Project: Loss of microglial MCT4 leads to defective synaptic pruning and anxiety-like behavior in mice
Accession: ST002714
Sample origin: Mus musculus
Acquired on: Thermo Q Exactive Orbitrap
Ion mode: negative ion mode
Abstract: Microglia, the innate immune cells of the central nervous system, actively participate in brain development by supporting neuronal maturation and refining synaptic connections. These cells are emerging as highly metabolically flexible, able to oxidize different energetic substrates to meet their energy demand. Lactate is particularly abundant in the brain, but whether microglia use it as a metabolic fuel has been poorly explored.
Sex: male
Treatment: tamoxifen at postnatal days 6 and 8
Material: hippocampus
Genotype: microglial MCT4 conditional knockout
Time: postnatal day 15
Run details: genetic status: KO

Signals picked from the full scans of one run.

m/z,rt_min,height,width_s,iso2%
215.913,0.42,1.2e4,28,-
200.892,0.42,3.0e3,6,-
91.029,0.42,6.2e4,2,-
94.982,0.42,9.0e3,18,-
130.982,0.42,3.9e3,20,-
114.055,0.42,3.5e3,9,-
130.058,0.42,3.4e3,12,-
213.934,0.42,3.2e3,4,-
136.039,0.42,2.9e3,12,-
99.018,0.43,1.0e5,9,-
84.989,0.43,8.6e4,17,-
96.959,0.43,6.6e4,9,-
76.968,0.43,6.0e4,6,-
243.909,0.43,2.2e4,29,-
207.941,0.43,1.8e4,27,-
222.955,0.43,1.8e4,30,-
206.944,0.43,1.6e4,29,-
163.951,0.43,1.5e4,27,-
160.938,0.43,1.3e4,27,-
222.976,0.43,1.2e4,17,-
106.927,0.43,1.0e4,17,-
208.939,0.43,7.2e3,15,-
172.885,0.43,5.1e3,10,-
193.926,0.43,4.9e3,26,-
209.900,0.43,4.7e3,24,-
199.918,0.43,4.5e3,23,-
161.912,0.43,4.5e3,15,-
113.987,0.43,3.8e3,26,-
115.002,0.43,3.8e3,8,-
289.945,0.43,3.6e3,5,-
241.217,0.43,3.4e3,20,-
106.013,0.43,3.3e3,11,-
173.081,0.43,3.2e3,4,-
208.949,0.43,3.2e3,9,-
94.039,0.43,3.2e3,6,-
146.922,0.43,3.0e3,13,-
169.122,0.43,3.0e3,12,-
80.024,0.43,2.9e3,6,-
137.054,0.43,2.8e3,7,-
288.947,0.43,2.7e3,7,-
213.149,0.44,3.3e3,3,-
176.933,0.44,3.2e3,8,-
173.056,0.45,4.0e3,12,-
143.020,0.45,3.4e3,11,-
144.055,0.45,3.0e3,6,-
202.025,0.46,3.6e3,6,-
139.039,0.46,2.9e3,4,-
203.022,0.47,5.2e3,15,-
214.948,0.47,4.5e3,8,-
200.968,0.47,3.8e3,2,-
189.978,0.47,3.6e3,3,-
154.050,0.47,3.1e3,4,-
185.081,0.47,4.4e3,25,-
257.924,0.48,3.5e4,29,-
168.947,0.48,2.5e4,9,-
210.958,0.48,1.6e4,8,-
144.998,0.48,8.2e3,12,-
208.960,0.48,7.1e3,9,-
180.965,0.48,6.1e3,8,-
206.979,0.48,5.0e3,11,-
134.959,0.48,4.5e3,28,-
158.977,0.48,4.5e3,8,-
162.953,0.48,3.4e3,18,-
160.976,0.49,9.8e4,9,-
174.991,0.49,7.3e4,9,-
146.960,0.49,6.2e4,8,-
132.980,0.49,4.5e4,10,-
90.970,0.49,4.2e4,10,-
118.965,0.49,3.8e4,9,-
201.025,0.49,3.4e4,19,-
187.009,0.49,2.7e4,14,19
196.943,0.49,1.7e4,9,-
172.993,0.49,1.6e4,9,-
238.954,0.49,1.6e4,12,-
224.938,0.49,1.3e4,11,-
151.951,0.49,1.2e4,9,-
150.937,0.49,1.1e4,8,-
176.969,0.49,1.0e4,29,-
252.969,0.49,9.2e3,8,-
159.014,0.49,8.2e3,15,-
236.991,0.49,7.5e3,13,-
228.964,0.49,7.5e3,7,-
166.930,0.49,5.6e3,4,-
270.974,0.49,5.5e3,7,-
242.979,0.49,4.8e3,7,-
93.945,0.49,4.6e3,9,-
284.990,0.49,4.5e3,8,-
256.959,0.49,3.4e3,5,-
137.045,0.49,3.1e3,12,-
342.044,0.51,6.6e4,2,-
240.051,0.51,2.9e4,2,-
128.526,0.51,2.3e4,1,-
172.060,0.51,1.9e4,2,-
216.051,0.52,7.0e4,3,-
289.067,0.52,4.3e4,3,-
370.055,0.52,4.3e4,2,-
200.055,0.52,4.2e4,2,-
201.561,0.52,3.5e4,3,-
607.173,0.52,3.3e4,2,-
289.009,0.52,9.9e3,2,-
